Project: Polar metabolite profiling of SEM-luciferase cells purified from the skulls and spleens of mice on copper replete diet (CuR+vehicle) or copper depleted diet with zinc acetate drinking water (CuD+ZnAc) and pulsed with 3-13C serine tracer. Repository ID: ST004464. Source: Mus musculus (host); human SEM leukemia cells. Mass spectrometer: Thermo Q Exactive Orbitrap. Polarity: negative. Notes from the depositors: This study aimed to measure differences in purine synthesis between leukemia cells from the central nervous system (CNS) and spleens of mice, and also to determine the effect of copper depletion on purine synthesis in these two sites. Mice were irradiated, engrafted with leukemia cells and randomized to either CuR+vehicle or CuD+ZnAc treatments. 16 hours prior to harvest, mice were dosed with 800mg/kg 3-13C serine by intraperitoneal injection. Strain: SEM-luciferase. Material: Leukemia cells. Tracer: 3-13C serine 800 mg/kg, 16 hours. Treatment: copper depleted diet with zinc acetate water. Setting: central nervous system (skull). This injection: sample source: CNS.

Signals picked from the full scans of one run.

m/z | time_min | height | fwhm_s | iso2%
94.981 | 0.51 | 8.6e6 | 6 | -
94.981 | 0.61 | 1.0e7 | 8 | -
94.981 | 0.77 | 1.0e7 | 12 | -
94.981 | 1.02 | 1.2e7 | 6 | -
106.041 | 1.47 | 5.0e6 | 5 | -
885.557 | 1.66 | 9.2e6 | 15 | 20
283.265 | 1.76 | 4.1e7 | 17 | 2
255.234 | 1.78 | 4.7e7 | 17 | 2
227.202 | 1.78 | 2.2e7 | 16 | -
281.249 | 1.78 | 1.2e7 | 17 | -
347.036 | 1.78 | 4.7e6 | 24 | -
293.177 | 1.82 | 2.8e7 | 19 | -
309.172 | 1.82 | 1.0e7 | 17 | -
94.981 | 1.85 | 1.4e7 | 9 | -
374.247 | 1.85 | 7.7e6 | 24 | 4
422.998 | 1.89 | 3.6e8 | 25 | 7
379.008 | 1.89 | 2.9e8 | 25 | 8
226.019 | 1.89 | 1.1e8 | 28 | 4
153.997 | 1.89 | 6.8e7 | 28 | -
242.014 | 1.89 | 2.1e7 | 25 | -
306.986 | 1.89 | 2.0e7 | 25 | -
350.977 | 1.89 | 1.7e7 | 28 | -
538.156 | 1.89 | 9.0e6 | 23 | -
847.008 | 1.89 | 6.3e6 | 17 | -
294.180 | 1.89 | 4.7e6 | 21 | -
333.015 | 1.91 | 2.8e7 | 25 | 20
94.981 | 1.91 | 1.4e7 | 3 | -
820.577 | 1.91 | 5.2e6 | 75 | -
332.007 | 1.91 | 5.2e6 | 24 | -
547.964 | 1.93 | 1.3e7 | 13 | 38
135.945 | 1.93 | 4.7e6 | 69 | -
205.160 | 2.03 | 1.1e7 | 29 | -
143.108 | 2.03 | 9.7e6 | 9 | -
157.124 | 2.03 | 8.9e6 | 22 | -
242.177 | 2.05 | 2.3e7 | 16 | -
254.698 | 2.08 | 4.9e6 | 19 | -
129.093 | 2.10 | 6.0e6 | 10 | -
94.981 | 2.16 | 1.6e7 | 45 | -
422.117 | 2.20 | 1.6e7 | 7 | -
115.077 | 2.20 | 1.1e7 | 5 | -
129.056 | 2.24 | 5.6e6 | 10 | -
155.986 | 2.26 | 5.0e7 | 10 | 31
161.036 | 2.26 | 1.6e7 | 9 | -
199.976 | 2.26 | 1.4e7 | 9 | 33
120.999 | 2.26 | 6.2e6 | 8 | -
141.983 | 2.28 | 8.5e6 | 10 | 33
112.986 | 2.35 | 5.5e6 | 8 | -
120.999 | 2.41 | 9.6e6 | 9 | -
122.007 | 2.43 | 7.0e6 | 40 | -
170.002 | 2.49 | 2.8e7 | 13 | 32
179.996 | 2.49 | 2.0e7 | 45 | -
646.990 | 2.49 | 9.1e6 | 29 | 18
190.055 | 2.49 | 6.8e6 | 17 | 6
148.994 | 2.58 | 8.5e7 | 44 | -
164.989 | 2.58 | 4.9e7 | 45 | -
110.991 | 2.58 | 8.8e6 | 6 | -
161.990 | 2.58 | 7.5e6 | 42 | -
121.030 | 2.60 | 8.0e6 | 17 | -
169.992 | 2.62 | 4.5e7 | 28 | -
120.999 | 2.62 | 1.2e7 | 15 | -
178.993 | 2.64 | 2.8e8 | 44 | -
193.008 | 2.64 | 7.8e7 | 48 | -
222.983 | 2.64 | 7.7e7 | 38 | 4
446.973 | 2.64 | 7.3e7 | 31 | 8
180.988 | 2.64 | 1.2e7 | 45 | -
147.020 | 2.64 | 1.2e7 | 44 | 9
149.998 | 2.64 | 6.5e6 | 41 | -
366.971 | 2.64 | 6.4e6 | 15 | -
107.992 | 2.64 | 5.6e6 | 16 | -
150.002 | 2.68 | 1.5e7 | 44 | -
126.968 | 2.68 | 1.2e7 | 6 | -
138.020 | 2.68 | 8.2e6 | 42 | -
220.019 | 2.68 | 7.1e6 | 44 | -
94.981 | 2.70 | 1.3e7 | 21 | -
136.994 | 2.70 | 8.0e6 | 46 | -
136.004 | 2.72 | 1.0e7 | 6 | -
107.992 | 2.73 | 1.9e7 | 8 | -
123.009 | 2.73 | 1.5e7 | 6 | -
152.989 | 2.77 | 8.4e7 | 7 | -
458.911 | 2.79 | 3.4e7 | 23 | 17
112.987 | 2.79 | 5.1e6 | 8 | -
122.991 | 2.81 | 4.3e7 | 8 | -
124.994 | 2.81 | 1.4e7 | 9 | -
126.968 | 2.83 | 4.0e7 | 9 | -
378.990 | 2.83 | 6.6e6 | 17 | -
152.972 | 2.83 | 5.7e6 | 24 | -
426.939 | 2.85 | 4.3e8 | 19 | 12
154.963 | 2.85 | 1.0e8 | 22 | 9
142.963 | 2.85 | 3.9e7 | 21 | -
123.009 | 2.85 | 2.6e7 | 7 | -
365.976 | 2.85 | 2.6e7 | 17 | -
136.004 | 2.85 | 2.5e7 | 19 | -
338.959 | 2.85 | 2.3e7 | 23 | 13
153.993 | 2.85 | 6.8e6 | 8 | -
139.990 | 2.85 | 6.1e6 | 5 | -
228.951 | 2.87 | 6.6e7 | 22 | 9
289.954 | 2.87 | 1.1e7 | 21 | -
274.985 | 2.87 | 1.1e7 | 17 | -
184.962 | 2.89 | 1.4e8 | 23 | 10
122.991 | 2.89 | 5.5e7 | 5 | -
292.965 | 2.89 | 3.5e7 | 22 | -
382.949 | 2.89 | 1.8e7 | 21 | 12
170.958 | 2.89 | 1.7e7 | 24 | -
153.007 | 2.89 | 9.1e6 | 18 | -
291.958 | 2.89 | 7.4e6 | 22 | -
141.956 | 2.89 | 4.7e6 | 22 | -
126.968 | 2.91 | 4.0e7 | 13 | 9
168.984 | 2.91 | 3.3e7 | 13 | -
123.009 | 2.91 | 2.5e7 | 16 | -
114.968 | 2.91 | 1.6e7 | 23 | -
381.971 | 2.91 | 6.5e6 | 15 | -
410.961 | 2.93 | 2.3e7 | 17 | 9
82.996 | 2.93 | 1.6e7 | 22 | -
155.977 | 2.93 | 9.3e6 | 31 | -
212.965 | 2.93 | 5.6e6 | 22 | -
113.961 | 2.93 | 4.9e6 | 24 | -
416.948 | 2.94 | 8.0e6 | 17 | -
822.915 | 2.96 | 1.5e7 | 30 | 34
200.957 | 2.96 | 5.2e6 | 18 | -
293.969 | 2.96 | 5.0e6 | 17 | -
319.970 | 2.98 | 1.4e7 | 17 | -
185.969 | 2.98 | 7.6e6 | 102 | -
110.991 | 3.00 | 2.0e8 | 21 | -
107.992 | 3.00 | 2.9e7 | 58 | -
229.960 | 3.00 | 1.3e7 | 44 | -
123.987 | 3.00 | 5.0e6 | 60 | -
152.989 | 3.02 | 1.7e8 | 14 | -
168.984 | 3.04 | 4.1e7 | 64 | -
112.987 | 3.04 | 1.1e7 | 50 | -
154.985 | 3.04 | 9.0e6 | 57 | -
257.869 | 3.04 | 5.5e6 | 15 | -
171.015 | 3.06 | 7.1e6 | 11 | -
139.990 | 3.08 | 3.5e7 | 14 | -
812.925 | 3.08 | 1.1e7 | 62 | -
153.993 | 3.08 | 8.7e6 | 47 | -
218.104 | 3.08 | 5.9e6 | 34 | -
258.094 | 3.10 | 6.5e6 | 11 | -
124.994 | 3.12 | 2.0e7 | 46 | -
111.995 | 3.12 | 1.3e7 | 87 | -
152.989 | 3.14 | 1.8e8 | 91 | -
122.991 | 3.14 | 8.0e7 | 22 | -
164.018 | 3.14 | 6.4e6 | 41 | -
520.965 | 3.14 | 6.1e6 | 13 | -
138.986 | 3.15 | 5.3e8 | 17 | -
106.996 | 3.15 | 1.3e7 | 22 | -
82.996 | 3.15 | 1.1e7 | 29 | -
577.272 | 3.15 | 5.2e6 | 37 | -
257.996 | 3.17 | 2.6e7 | 25 | -
260.969 | 3.17 | 6.2e6 | 95 | -
153.993 | 3.19 | 8.9e6 | 67 | -
207.983 | 3.21 | 5.2e6 | 11 | -
245.982 | 3.23 | 2.7e7 | 99 | -
217.987 | 3.23 | 2.6e7 | 99 | -
234.985 | 3.23 | 6.0e6 | 73 | -
350.976 | 3.25 | 3.4e8 | 103 | -
169.992 | 3.25 | 2.4e8 | 102 | 5
197.987 | 3.25 | 2.4e8 | 105 | -
257.995 | 3.25 | 1.3e7 | 24 | -
139.986 | 3.25 | 5.4e6 | 25 | -
259.971 | 3.25 | 4.7e6 | 22 | -
129.020 | 3.27 | 9.2e6 | 13 | -
174.002 | 3.27 | 5.2e6 | 11 | -
258.001 | 3.29 | 1.1e7 | 29 | -
197.481 | 3.29 | 1.1e7 | 93 | -
576.770 | 3.29 | 5.6e6 | 21 | -
234.970 | 3.31 | 6.9e6 | 62 | -
353.976 | 3.31 | 5.8e6 | 94 | -
236.969 | 3.31 | 5.5e6 | 32 | -
261.982 | 3.33 | 3.7e7 | 100 | -
139.990 | 3.33 | 3.7e7 | 17 | -
198.991 | 3.33 | 2.0e7 | 102 | -
257.968 | 3.36 | 3.0e7 | 101 | -
257.960 | 3.36 | 6.4e6 | 16 | -
124.987 | 3.36 | 4.9e6 | 85 | -
205.987 | 3.38 | 4.3e7 | 100 | -
304.979 | 3.38 | 1.3e7 | 29 | -
201.002 | 3.38 | 1.1e7 | 97 | -
199.010 | 3.40 | 2.7e7 | 99 | -
199.983 | 3.40 | 1.3e7 | 100 | -
257.982 | 3.42 | 4.2e9 | 102 | 9
275.980 | 3.42 | 8.8e7 | 101 | -
232.974 | 3.42 | 5.8e7 | 100 | -
138.020 | 3.42 | 3.5e7 | 33 | -
123.999 | 3.42 | 1.3e7 | 95 | -
189.992 | 3.42 | 8.2e6 | 56 | -
197.978 | 3.42 | 7.6e6 | 34 | -
177.980 | 3.42 | 5.8e6 | 38 | -
138.986 | 3.44 | 5.9e8 | 86 | 5
229.987 | 3.44 | 2.3e8 | 102 | 17
230.982 | 3.44 | 1.5e7 | 94 | -
308.991 | 3.44 | 1.1e7 | 91 | -
151.981 | 3.44 | 1.1e7 | 49 | -
162.002 | 3.44 | 7.7e6 | 81 | -
228.997 | 3.44 | 6.9e6 | 65 | -
123.995 | 3.44 | 5.5e6 | 92 | -
200.018 | 3.46 | 3.4e7 | 102 | -
171.015 | 3.46 | 1.0e7 | 84 | -
173.007 | 3.46 | 4.9e6 | 10 | -
233.982 | 3.48 | 4.2e7 | 99 | -
203.995 | 3.48 | 1.3e7 | 97 | -
258.004 | 3.48 | 5.8e6 | 52 | -
216.979 | 3.50 | 1.8e7 | 100 | -
244.974 | 3.50 | 1.6e7 | 95 | -
135.987 | 3.50 | 9.8e6 | 57 | -
175.010 | 3.50 | 7.9e6 | 96 | -
259.985 | 3.52 | 4.6e8 | 102 | -
242.982 | 3.52 | 2.6e7 | 100 | -
257.964 | 3.52 | 1.2e7 | 100 | -
110.991 | 3.56 | 1.4e8 | 11 | -
215.995 | 3.56 | 8.9e6 | 99 | -
232.994 | 3.56 | 5.8e6 | 37 | -
305.971 | 3.63 | 8.6e6 | 95 | -
174.984 | 3.63 | 4.7e6 | 48 | -
274.980 | 3.65 | 1.6e7 | 91 | -
352.982 | 3.65 | 7.0e6 | 45 | -
398.968 | 3.67 | 7.2e6 | 30 | -
225.998 | 3.67 | 6.9e6 | 23 | -
262.989 | 3.67 | 4.7e6 | 53 | -
261.975 | 3.69 | 1.0e7 | 46 | -
257.996 | 3.71 | 2.6e7 | 14 | -
213.992 | 3.71 | 1.8e7 | 101 | -
214.988 | 3.71 | 6.7e6 | 66 | -
235.978 | 3.71 | 4.7e6 | 34 | -
110.991 | 3.73 | 1.6e8 | 9 | -
273.977 | 3.73 | 8.7e7 | 102 | -
303.975 | 3.73 | 7.2e7 | 101 | -
153.993 | 3.73 | 8.7e6 | 28 | -
205.975 | 3.73 | 5.5e6 | 46 | -
106.996 | 3.77 | 1.5e7 | 81 | -
394.988 | 3.77 | 1.1e7 | 52 | -
256.975 | 3.77 | 6.2e6 | 36 | -
172.023 | 3.80 | 1.3e7 | 100 | -
352.972 | 3.82 | 3.2e7 | 102 | -
258.095 | 3.84 | 7.2e6 | 41 | -
260.988 | 3.86 | 4.2e7 | 104 | -
164.072 | 3.88 | 1.0e7 | 24 | -
306.968 | 3.88 | 6.4e6 | 39 | -
394.945 | 3.90 | 2.8e7 | 84 | -
139.990 | 3.92 | 4.3e7 | 26 | -
155.993 | 3.94 | 2.7e7 | 96 | -
395.001 | 3.94 | 7.6e6 | 87 | -
301.012 | 3.96 | 1.1e7 | 97 | -
258.001 | 3.96 | 1.1e7 | 63 | -
206.991 | 3.98 | 6.2e6 | 89 | -
198.002 | 3.98 | 5.3e6 | 68 | -
246.986 | 3.98 | 5.1e6 | 7 | -
139.990 | 4.00 | 3.1e7 | 6 | -
154.996 | 4.00 | 5.2e6 | 22 | -
260.993 | 4.03 | 3.4e7 | 87 | -
257.996 | 4.05 | 2.6e7 | 33 | -
394.993 | 4.05 | 2.3e7 | 85 | -
394.988 | 4.05 | 1.4e7 | 40 | -
110.991 | 4.07 | 1.5e8 | 16 | -
155.001 | 4.07 | 4.2e7 | 96 | -
394.758 | 4.07 | 4.9e6 | 46 | -
394.966 | 4.09 | 3.6e9 | 92 | -
196.979 | 4.09 | 8.0e7 | 95 | -
139.990 | 4.09 | 3.6e7 | 8 | -
201.992 | 4.09 | 1.1e7 | 95 | -
277.996 | 4.09 | 8.8e6 | 96 | -
98.743 | 4.09 | 6.2e6 | 85 | -
396.962 | 4.11 | 2.8e8 | 87 | -
394.940 | 4.13 | 2.6e7 | 91 | -
309.986 | 4.13 | 1.1e7 | 89 | -
197.978 | 4.13 | 8.3e6 | 45 | -
277.976 | 4.15 | 1.0e7 | 39 | -
110.991 | 4.19 | 1.3e8 | 5 | -
398.957 | 4.19 | 7.1e6 | 41 | -
257.960 | 4.19 | 6.4e6 | 41 | -
87.885 | 4.22 | 3.5e7 | 54 | -
791.019 | 4.22 | 7.2e6 | 54 | -
321.986 | 4.22 | 6.2e6 | 47 | -
395.175 | 4.22 | 5.6e6 | 13 | -
87.884 | 4.24 | 2.1e7 | 63 | -
208.974 | 4.24 | 5.7e6 | 40 | -
110.991 | 4.26 | 1.4e8 | 14 | -
308.982 | 4.26 | 7.1e7 | 96 | -
351.980 | 4.26 | 5.5e7 | 99 | -
795.941 | 4.26 | 6.8e6 | 56 | -
278.984 | 4.26 | 5.5e6 | 63 | -
790.944 | 4.28 | 9.1e8 | 64 | 22
212.984 | 4.28 | 8.7e6 | 64 | -
87.995 | 4.28 | 5.5e6 | 62 | -
791.002 | 4.32 | 6.6e6 | 47 | -
306.986 | 4.34 | 8.1e8 | 96 | -
395.970 | 4.34 | 5.7e8 | 92 | -
153.997 | 4.34 | 5.5e8 | 100 | -
793.943 | 4.34 | 6.1e7 | 68 | -
276.989 | 4.34 | 4.9e7 | 78 | -
87.885 | 4.34 | 3.3e7 | 11 | -
87.997 | 4.34 | 1.0e7 | 67 | -
261.996 | 4.34 | 8.4e6 | 15 | -
228.979 | 4.34 | 8.1e6 | 94 | -
397.965 | 4.40 | 4.6e7 | 87 | -
124.994 | 4.40 | 1.3e7 | 32 | -
110.991 | 4.42 | 1.4e8 | 13 | -
107.992 | 4.42 | 1.7e7 | 33 | -
275.973 | 4.42 | 8.7e6 | 31 | -
201.021 | 4.42 | 6.6e6 | 11 | -
258.092 | 4.42 | 6.6e6 | 32 | -
138.020 | 4.43 | 3.9e7 | 70 | -
204.979 | 4.43 | 1.4e7 | 99 | -
153.993 | 4.43 | 7.1e6 | 19 | -
153.993 | 4.43 | 5.9e6 | 18 | -
257.971 | 4.45 | 3.2e7 | 101 | -
227.005 | 4.45 | 2.5e7 | 101 | -
162.002 | 4.45 | 6.4e6 | 21 | -
139.990 | 4.47 | 4.0e7 | 26 | -
228.013 | 4.49 | 3.0e7 | 32 | -
272.003 | 4.51 | 9.4e6 | 37 | -
178.993 | 4.53 | 1.9e7 | 41 | -
269.040 | 4.53 | 9.6e6 | 34 | -
184.962 | 4.53 | 7.7e6 | 19 | -
148.994 | 4.53 | 6.9e6 | 34 | -
181.992 | 4.53 | 6.3e6 | 26 | -
130.088 | 4.59 | 4.1e7 | 10 | -
325.185 | 4.59 | 7.1e6 | 41 | -
311.170 | 4.59 | 6.5e6 | 33 | -
130.088 | 4.68 | 4.2e7 | 9 | -
147.030 | 4.68 | 6.2e6 | 19 | -
137.105 | 4.68 | 6.2e6 | 25 | -
908.022 | 4.70 | 8.6e6 | 22 | 25
164.989 | 4.72 | 5.5e6 | 25 | -
129.020 | 4.76 | 6.8e6 | 41 | -
426.939 | 4.84 | 2.2e7 | 62 | -
812.925 | 4.85 | 1.0e7 | 84 | -
416.948 | 4.85 | 9.7e6 | 91 | -
87.885 | 4.85 | 8.2e6 | 10 | -
187.042 | 4.85 | 5.7e6 | 9 | -
110.991 | 4.91 | 4.0e7 | 11 | -
89.025 | 4.93 | 3.6e7 | 10 | -
203.083 | 4.97 | 1.4e7 | 23 | -
148.044 | 4.99 | 1.9e7 | 23 | -
87.885 | 5.01 | 7.4e6 | 5 | -
87.885 | 5.14 | 7.8e6 | 32 | -
139.990 | 5.16 | 8.9e6 | 10 | -
89.025 | 5.29 | 4.6e7 | 34 | 1
139.990 | 5.29 | 6.3e6 | 5 | -
177.041 | 5.31 | 8.1e6 | 22 | -
129.020 | 5.35 | 1.7e7 | 9 | -
758.972 | 5.35 | 9.0e6 | 95 | -
110.991 | 5.37 | 2.1e7 | 23 | -
139.990 | 5.37 | 6.7e6 | 8 | -
362.994 | 5.39 | 1.4e7 | 104 | -
111.009 | 5.39 | 6.5e6 | 9 | -
275.014 | 5.41 | 1.2e7 | 106 | -
99.009 | 5.41 | 6.3e6 | 8 | -
129.020 | 5.43 | 2.4e7 | 7 | -
111.009 | 5.47 | 9.0e6 | 10 | -
586.995 | 5.47 | 7.1e6 | 55 | -
142.999 | 5.49 | 1.6e7 | 16 | -
233.031 | 5.49 | 1.3e7 | 35 | -
112.988 | 5.49 | 8.1e6 | 20 | -
129.020 | 5.51 | 2.6e7 | 24 | -
99.009 | 5.51 | 8.5e6 | 7 | -
391.034 | 5.52 | 6.0e6 | 29 | -
145.015 | 5.52 | 4.7e6 | 24 | -
89.025 | 5.54 | 3.1e7 | 10 | -
111.009 | 5.64 | 6.6e6 | 20 | -
142.999 | 5.68 | 1.3e7 | 8 | -
116.072 | 5.87 | 7.8e7 | 24 | -
114.056 | 6.00 | 1.3e8 | 23 | 1
89.025 | 6.00 | 1.6e7 | 15 | -
520.965 | 6.00 | 7.4e6 | 8 | 12
124.992 | 6.04 | 8.3e6 | 15 | -
128.036 | 6.10 | 1.1e7 | 40 | -
391.034 | 6.10 | 9.4e6 | 15 | -
119.035 | 6.12 | 6.3e6 | 16 | -
364.992 | 6.16 | 1.4e8 | 14 | 8
173.010 | 6.16 | 2.7e7 | 17 | -
146.046 | 6.16 | 2.1e7 | 14 | -
75.009 | 6.16 | 9.5e6 | 15 | -
101.025 | 6.16 | 6.7e6 | 37 | -
189.041 | 6.16 | 6.3e6 | 14 | -
321.002 | 6.16 | 5.4e6 | 11 | 11
274.001 | 6.18 | 1.7e7 | 8 | 12
123.999 | 6.18 | 5.5e6 | 23 | -
230.011 | 6.18 | 5.3e6 | 8 | -
152.996 | 6.20 | 1.2e7 | 14 | -
333.020 | 6.20 | 1.1e7 | 11 | 7
383.048 | 6.20 | 5.3e6 | 33 | -
461.076 | 6.21 | 7.8e6 | 20 | -
191.020 | 6.23 | 4.0e7 | 24 | 2
129.020 | 6.23 | 3.5e7 | 41 | 1
181.992 | 6.23 | 8.2e6 | 28 | 5
261.062 | 6.25 | 1.5e8 | 18 | 2
180.067 | 6.25 | 8.5e7 | 14 | -
105.020 | 6.25 | 4.4e7 | 14 | 1
171.030 | 6.25 | 2.8e7 | 20 | -
138.986 | 6.25 | 1.4e7 | 32 | -
303.037 | 6.25 | 7.8e6 | 20 | 86
219.032 | 6.25 | 7.2e6 | 9 | -
138.002 | 6.25 | 4.9e6 | 26 | -
375.076 | 6.27 | 5.4e6 | 13 | -
94.981 | 6.29 | 5.8e6 | 8 | -
190.094 | 6.31 | 8.3e6 | 15 | -
147.030 | 6.39 | 1.4e7 | 117 | -
323.063 | 6.39 | 1.3e7 | 22 | 3
325.186 | 6.41 | 1.0e7 | 68 | 5
311.170 | 6.41 | 8.4e6 | 67 | -
